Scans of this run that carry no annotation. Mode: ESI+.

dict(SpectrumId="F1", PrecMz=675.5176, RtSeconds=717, peak_list=[(675.5195,100),(383.3224,11),(293.2102,9),(673.4979,7),(589.4848,7),(587.4670,6),(604.4588,6),(419.2755,5),(588.4700,5),(515.4141,5)])

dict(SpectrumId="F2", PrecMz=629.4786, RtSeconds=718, peak_list=[(629.4815,100),(349.2362,9),(519.4360,8),(407.3155,6),(95.0853,5)])

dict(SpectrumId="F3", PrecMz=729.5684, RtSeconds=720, peak_list=[(729.5684,100),(727.5510,44),(600.5095,20),(727.4670,10),(321.2430,7),(601.5145,7),(319.2258,7),(727.9807,7),(409.3332,6),(148.9978,6)])

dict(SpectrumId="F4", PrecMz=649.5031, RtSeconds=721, peak_list=[(649.5038,100),(495.4423,18),(647.4901,12),(517.4269,11),(496.4503,8),(393.2674,7),(299.2229,6),(518.4268,6),(421.2914,5),(327.2539,5)])

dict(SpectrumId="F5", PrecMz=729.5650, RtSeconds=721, peak_list=[(729.5661,100),(727.5510,42),(600.5073,27),(727.9766,9),(727.4649,8),(319.2281,6),(601.5142,6),(148.9958,5),(685.4409,4),(431.3151,4)])

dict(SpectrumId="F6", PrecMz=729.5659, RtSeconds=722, peak_list=[(729.5660,100),(727.5500,55),(600.5059,46),(599.5072,12),(601.5099,11),(727.4836,11),(331.2620,9),(727.9726,8),(319.2310,8),(686.4388,7)])

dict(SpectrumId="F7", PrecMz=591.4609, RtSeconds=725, peak_list=[(591.4618,100),(589.4811,25),(589.4052,16),(310.3156,9),(327.2577,9),(481.4320,9),(503.4113,6),(453.3915,5)])

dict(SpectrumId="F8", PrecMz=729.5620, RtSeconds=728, peak_list=[(729.5654,100),(727.5519,37),(600.5089,32),(587.5068,21),(148.9977,18),(727.9782,15),(727.4674,13),(609.4899,11),(601.5099,8),(317.2106,7)])

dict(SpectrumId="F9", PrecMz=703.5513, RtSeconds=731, peak_list=[(703.5519,100),(574.4946,15),(321.2419,9),(701.5362,9),(447.3098,7),(411.3462,6),(575.4973,5),(293.2084,4),(587.4612,4),(383.3182,3)])

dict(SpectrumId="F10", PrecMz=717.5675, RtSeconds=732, peak_list=[(595.4722,100),(148.9974,87),(573.4896,54),(717.5649,48),(596.4748,27),(574.4920,16),(465.2383,12),(588.5106,11),(715.5478,11),(335.2573,9)])

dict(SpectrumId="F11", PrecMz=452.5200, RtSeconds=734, peak_list=[(452.5198,100),(450.4739,5)])

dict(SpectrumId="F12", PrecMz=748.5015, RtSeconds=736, peak_list=[(148.9977,100),(621.4882,63),(748.4999,31),(599.5056,24),(745.4772,21),(622.4910,19),(619.4630,13),(465.2407,8),(600.5099,8),(597.4799,7)])

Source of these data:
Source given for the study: food metagenome
Acquired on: maXis
Study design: Global FoodOmics survey of metabolites in many fruits and vegetables, extracted with ethanol. Each run is a different food item, with no experimental treatment groups, plus blanks and a standard mix.
Preparation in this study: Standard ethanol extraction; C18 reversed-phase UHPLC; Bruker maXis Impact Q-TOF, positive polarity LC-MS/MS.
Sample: method: C18 RP-UHPLC, positive mode, maXis Impact; treatment: cooked; extract: ethanol
Study: GFOP - Food - Plate12 fruit vegetable
